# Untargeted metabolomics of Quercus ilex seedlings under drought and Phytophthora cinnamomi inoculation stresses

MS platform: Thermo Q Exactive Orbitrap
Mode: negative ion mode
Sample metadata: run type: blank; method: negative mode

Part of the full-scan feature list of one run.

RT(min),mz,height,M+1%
9.19,113.1529,1.5e5,-
9.20,255.0879,3.6e5,-
9.20,269.1216,2.6e6,15
9.20,337.1090,3.2e5,-
9.20,112.4043,1.9e5,-
9.20,532.8425,1.7e5,-
9.21,112.4169,1.7e5,-
9.21,113.5585,1.6e5,-
9.23,266.1032,2.9e5,-
9.23,336.8556,2.5e5,-
9.24,112.4190,1.1e6,-
9.24,112.4211,2.8e5,-
9.24,96.9710,1.9e5,-
9.24,279.1598,1.9e5,-
9.25,131.9442,1.5e6,-
9.25,325.9062,1.7e5,-
9.25,112.9896,2.7e6,-
9.25,239.0673,4.3e5,-
9.27,112.4179,7.3e5,-
9.27,112.9719,3.7e5,-
9.27,248.9467,2.1e5,-
9.28,233.1545,1.0e6,17
9.30,113.5560,1.1e6,-
9.30,99.9257,9.2e5,-
9.31,112.4190,1.1e6,-
9.32,226.0647,2.9e5,-
9.32,343.2123,2.4e5,-
9.32,116.9321,1.7e5,-
9.33,248.9732,2.5e5,-
9.34,78.9590,1.7e6,-
9.34,113.5565,1.1e6,-
9.35,283.1372,4.1e5,-
9.35,113.5548,4.2e5,-
9.35,268.8682,2.6e5,-
9.36,131.9442,1.6e6,-
9.36,99.9256,8.9e5,-
9.36,112.4207,3.8e5,-
9.36,144.9233,3.1e6,-
9.37,112.4193,1.2e6,-
9.37,387.2861,5.9e5,30
9.37,266.9188,2.5e6,-
9.38,337.1186,3.0e5,-
9.38,405.1055,1.5e5,-
9.38,402.8568,1.8e5,-
9.39,78.9590,1.8e6,-
9.40,287.2225,1.6e5,-
9.41,99.9256,9.6e5,-
9.41,96.9722,1.6e5,-
9.41,112.9813,2.9e6,-
9.42,248.9467,2.6e5,-
9.42,174.9480,1.6e5,-
9.42,91.0036,3.2e6,-
9.43,112.9819,2.7e6,-
9.43,99.9256,1.0e6,-
9.44,112.9897,2.4e6,-
9.44,131.9442,1.6e6,-
9.44,112.9465,3.7e5,-
9.45,144.9233,3.1e6,-
9.45,404.8427,2.0e5,-
9.45,360.2752,1.7e5,-
9.45,113.0244,7.5e5,-
9.46,131.9442,1.6e6,-
9.47,675.2473,2.4e5,-
9.48,657.2889,4.1e5,51
9.49,277.1442,8.1e5,17
9.49,118.9266,6.4e5,-
9.49,543.2956,3.7e5,26
9.49,345.1315,1.5e5,-
9.49,367.1910,6.3e5,35
9.50,113.5558,1.3e6,-
9.50,112.4185,1.3e6,-
9.50,283.1371,1.6e6,16
9.50,248.9466,2.2e5,-
9.50,351.1243,2.2e5,-
9.51,144.9233,3.1e6,-
9.51,112.4197,1.1e6,-
9.51,232.9146,2.8e5,-
9.51,113.5706,2.2e5,-
9.51,131.9442,1.6e6,-
9.52,113.5570,9.4e5,-
9.52,271.1913,1.7e5,-
9.53,388.8776,2.0e5,-
9.54,321.1340,1.5e5,-
9.56,112.4182,9.6e5,-
9.56,470.8821,1.6e5,-
9.57,277.1443,5.7e5,-
9.57,112.4041,2.1e5,-
9.58,131.9442,1.7e6,-
9.58,198.9315,1.1e6,-
9.58,114.9491,1.6e5,-
9.59,102.9567,1.4e6,-
9.59,113.5557,1.0e6,-
9.59,99.9256,9.6e5,-
9.59,91.0036,3.3e6,3
9.59,144.9233,3.0e6,-
9.59,396.8774,1.6e5,-
9.60,773.3154,3.2e5,-
9.60,113.0117,2.0e5,-
9.60,113.1535,1.6e5,-
9.60,705.3277,5.3e5,53
9.60,342.8723,3.9e5,-
9.61,381.2256,2.2e5,-
9.61,313.2383,1.4e6,21
9.61,600.8537,1.7e5,-
9.63,221.1545,2.3e6,16
9.63,113.5561,1.0e6,-
9.63,112.4193,9.9e5,-
9.63,181.0717,2.8e5,-
9.63,295.1371,2.1e5,-
9.64,113.5571,8.3e5,-
9.65,315.2537,4.7e5,-
9.66,113.5557,1.0e6,-
9.67,166.9241,2.2e5,-
9.67,112.4054,1.8e5,-
9.67,144.9233,3.0e6,-
9.68,112.4201,8.8e5,-
9.68,112.4218,2.1e5,-
9.69,78.9591,1.6e6,-
9.69,585.2851,3.7e5,34
9.69,215.1650,1.8e5,-
9.70,113.5559,1.1e6,-
9.70,248.9732,2.3e5,-
9.70,91.0036,3.0e6,-
9.71,248.9467,2.3e5,-
9.71,410.8597,3.0e5,-
9.73,248.9735,2.3e5,-
9.73,249.0775,1.7e5,-
9.73,91.0036,3.4e6,-
9.73,144.9233,3.1e6,-
9.73,131.9442,1.5e6,-
9.75,113.5568,1.1e6,-
9.75,208.0541,1.6e5,-
9.75,317.1392,1.7e5,-
9.77,464.8783,3.2e5,-
9.77,113.5538,2.8e5,-
9.78,599.2855,1.8e5,-
9.79,511.2484,5.9e5,28
9.79,387.1143,3.1e5,-
9.79,625.2413,3.0e5,-
9.79,713.2784,2.2e5,-
9.79,383.2226,2.0e5,-
9.80,91.0036,3.3e6,-
9.80,131.9442,1.6e6,-
9.80,248.9734,2.5e5,-
9.80,250.1447,1.8e6,17
9.80,112.4205,6.0e5,-
9.81,112.4179,8.0e5,-
9.81,366.1432,1.7e5,-
9.81,234.0641,1.9e5,-
9.81,111.0089,1.7e5,-
9.82,315.2537,4.7e5,-
9.82,144.9233,3.1e6,-
9.83,102.9567,1.5e6,-
9.84,248.9467,2.4e5,-
9.85,271.2279,2.8e5,-
9.85,112.4216,2.1e5,-
9.85,165.0406,2.0e5,-
9.85,219.9513,1.5e5,-
9.85,112.9458,3.9e5,-
9.87,131.9442,1.6e6,-
9.87,248.9732,2.6e5,-
9.88,113.5559,1.2e6,-
9.88,112.4185,1.1e6,-
9.88,266.1513,1.6e5,-
9.88,144.9233,3.1e6,-
9.88,436.8935,1.6e5,-
9.89,91.0036,3.2e6,-
9.89,112.9459,3.7e5,-
9.90,112.9891,2.7e6,-
9.90,113.0242,6.8e5,-
9.90,113.5575,6.7e5,-
9.90,276.1603,1.7e5,-
9.90,113.5547,5.9e5,-
9.90,204.9704,2.0e5,-
9.91,144.9233,3.0e6,-
9.91,393.2491,1.6e5,-
9.91,100.9300,2.0e5,-
9.92,365.1399,1.1e6,-
9.93,305.0488,2.6e5,-
9.93,113.1533,1.7e5,-
9.93,492.3539,5.5e5,36
9.93,433.1276,4.4e5,-
9.93,248.9467,2.7e5,-
9.93,112.9593,1.8e5,-
9.93,399.2537,1.6e5,-
9.94,501.1154,2.1e5,-
9.94,113.0127,1.6e5,-
9.94,295.2275,3.3e5,-
9.94,366.1433,2.1e5,-
9.95,450.3587,6.5e5,33
9.95,113.5575,7.0e5,-
9.96,144.9233,3.4e6,-
9.96,113.5560,1.4e6,-
9.96,112.4196,1.3e6,-
9.97,91.0036,3.1e6,-
9.97,112.4197,9.1e5,-
9.97,390.8741,1.6e5,-
9.98,198.9179,1.6e5,-
9.98,144.9233,3.2e6,-
9.99,264.9244,2.1e5,-
